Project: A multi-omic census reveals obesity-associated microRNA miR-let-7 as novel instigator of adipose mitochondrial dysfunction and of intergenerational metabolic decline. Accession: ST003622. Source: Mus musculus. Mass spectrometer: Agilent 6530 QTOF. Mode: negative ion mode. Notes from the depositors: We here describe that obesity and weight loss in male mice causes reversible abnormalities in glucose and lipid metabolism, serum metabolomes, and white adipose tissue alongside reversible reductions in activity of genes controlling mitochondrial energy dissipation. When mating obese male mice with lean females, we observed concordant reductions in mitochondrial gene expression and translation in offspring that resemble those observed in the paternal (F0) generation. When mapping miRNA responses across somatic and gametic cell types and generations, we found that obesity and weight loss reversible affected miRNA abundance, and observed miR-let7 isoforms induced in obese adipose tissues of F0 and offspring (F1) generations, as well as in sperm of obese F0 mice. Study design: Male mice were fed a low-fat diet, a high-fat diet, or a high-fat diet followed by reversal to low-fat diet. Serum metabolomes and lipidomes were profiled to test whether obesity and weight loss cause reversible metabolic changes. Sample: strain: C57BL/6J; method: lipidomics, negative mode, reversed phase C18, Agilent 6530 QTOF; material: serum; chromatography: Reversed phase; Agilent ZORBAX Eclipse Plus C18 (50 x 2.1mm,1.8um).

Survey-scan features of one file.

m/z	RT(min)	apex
217.121	0.78	2.2e3
939.586	0.78	1.3e3
249.151	0.78	1.2e3
150.999	0.78	1.2e3
215.034	0.79	2.7e3
305.216	0.79	1.7e3
227.201	0.79	1.6e3
429.300	0.79	1.6e3
447.230	0.79	1.5e3
403.209	0.79	1.4e3
257.175	0.79	1.3e3
777.466	0.79	1.3e3
377.226	0.79	1.3e3
423.151	0.79	1.2e3
386.238	0.79	1.2e3
269.090	0.80	2.3e3
101.004	0.80	1.9e3
209.004	0.80	1.6e3
233.116	0.80	1.5e3
219.003	0.80	1.4e3
375.186	0.80	1.3e3
621.317	0.80	1.2e3
202.033	0.80	1.1e3
586.332	0.80	1.0e3
543.353	0.81	2.8e3
183.139	0.81	2.1e3
197.050	0.81	1.8e3
620.300	0.81	1.6e3
234.977	0.81	1.6e3
315.253	0.81	1.4e3
821.489	0.81	1.0e3
293.050	0.82	2.3e3
475.213	0.82	1.6e3
405.192	0.82	1.6e3
306.027	0.82	1.4e3
433.217	0.82	1.3e3
455.297	0.82	1.3e3
138.020	0.82	1.2e3
300.010	0.82	1.2e3
585.328	0.83	2.9e3
377.155	0.83	2.0e3
283.261	0.83	1.7e3
279.232	0.83	1.7e3
733.442	0.83	1.5e3
538.998	0.83	1.5e3
415.304	0.83	1.2e3
326.171	0.83	1.0e3
742.440	0.84	2.2e3
689.419	0.84	1.7e3
337.208	0.86	2.4e3
1186.150	0.86	2.3e3
1051.948	0.87	2.2e3
1214.184	0.87	1.5e3
1212.199	0.87	1.3e3
1015.985	0.87	1.3e3
483.270	0.87	1.3e3
1198.188	0.87	1.2e3
1025.031	0.88	1.3e3
968.006	0.89	2.6e3
689.409	0.89	1.6e3
381.232	0.90	2.5e3
570.338	0.90	1.9e3
1116.140	0.90	1.9e3
989.804	0.91	2.2e3
397.228	0.91	1.3e3
621.331	0.91	1.1e3
645.384	0.92	1.8e3
689.176	0.92	2.5e3
677.435	0.92	2.5e3
601.351	0.92	1.9e3
983.639	0.92	1.5e3
716.340	0.92	1.5e3
349.198	0.92	1.4e3
146.979	0.92	1.4e3
376.102	0.92	1.4e3
469.282	0.92	1.2e3
267.197	0.93	2.3e3
197.963	0.93	2.2e3
551.031	0.93	1.3e3
586.338	0.93	1.2e3
253.142	0.94	2.9e3
221.015	0.94	1.9e3
423.145	0.94	1.2e3
325.196	0.95	2.9e3
375.178	0.95	2.4e3
421.166	0.95	2.0e3
300.007	0.95	1.9e3
209.003	0.95	1.8e3
358.998	0.95	1.6e3
337.215	0.95	1.5e3
388.030	0.95	1.3e3
543.299	0.95	1.2e3
674.410	0.95	1.2e3
528.298	0.95	1.2e3
409.254	0.95	1.1e3
269.088	0.96	2.9e3
373.011	0.96	2.2e3
255.014	0.96	1.7e3
627.017	0.96	1.7e3
377.228	0.96	1.6e3
